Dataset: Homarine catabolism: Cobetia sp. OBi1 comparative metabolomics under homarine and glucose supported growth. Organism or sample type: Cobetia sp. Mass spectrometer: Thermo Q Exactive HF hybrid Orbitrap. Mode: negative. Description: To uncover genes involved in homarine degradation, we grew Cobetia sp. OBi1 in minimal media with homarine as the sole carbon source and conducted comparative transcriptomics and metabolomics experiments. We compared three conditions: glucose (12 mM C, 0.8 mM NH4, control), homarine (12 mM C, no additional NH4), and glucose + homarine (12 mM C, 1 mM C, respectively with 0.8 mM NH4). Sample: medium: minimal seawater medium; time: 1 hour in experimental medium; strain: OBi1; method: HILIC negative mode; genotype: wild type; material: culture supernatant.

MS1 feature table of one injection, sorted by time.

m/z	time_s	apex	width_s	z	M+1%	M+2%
135.067	63	2.7e5	4	-	-	-
134.072	63	2.7e5	8	-	-	-
67.029	63	2.7e5	6	-	-	-
146.072	63	2.6e5	6	-	-	-
149.046	63	2.3e5	4	-	-	-
184.063	63	2.1e5	10	-	-	-
162.078	63	2.1e5	6	-	-	-
172.062	63	2.0e5	8	-	-	-
116.024	63	2.0e5	8	-	-	-
90.009	63	2.0e5	4	-	-	-
190.073	63	1.8e5	8	-	-	-
202.073	63	1.6e5	8	-	-	-
160.062	63	1.5e5	8	-	-	-
148.062	63	1.4e5	6	-	-	-
185.083	63	1.4e5	6	-	-	-
152.046	63	1.2e5	8	-	-	-
210.079	63	1.2e5	8	-	-	-
78.966	63	1.1e5	71	-	-	-
127.050	63	1.1e5	8	-	-	-
94.029	63	1.1e5	8	-	-	-
121.051	64	5.5e5	7	-	-	-
171.067	64	4.4e5	5	-	-	-
118.040	64	4.1e5	6	-	-	-
187.062	64	1.3e5	11	-	-	-
119.061	64	1.2e5	9	-	-	-
135.055	64	1.0e5	8	-	-	-
281.249	64	9.6e4	6	-	-	-
239.095	64	7.7e4	8	-	-	-
188.093	65	1.3e5	8	-	-	-
100.003	65	6.4e4	6	-	-	-
212.018	66	1.4e5	17	-	-	-
82.029	67	3.9e5	14	-	-	-
65.997	67	2.8e5	11	-	-	-
108.019	67	2.0e5	8	-	-	-
93.008	67	1.7e5	19	-	-	-
137.035	67	1.3e5	11	-	-	-
69.008	67	1.3e5	10	-	-	-
164.082	67	1.1e5	8	-	-	-
120.019	67	6.4e4	7	-	-	-
312.173	68	1.5e5	36	-	-	-
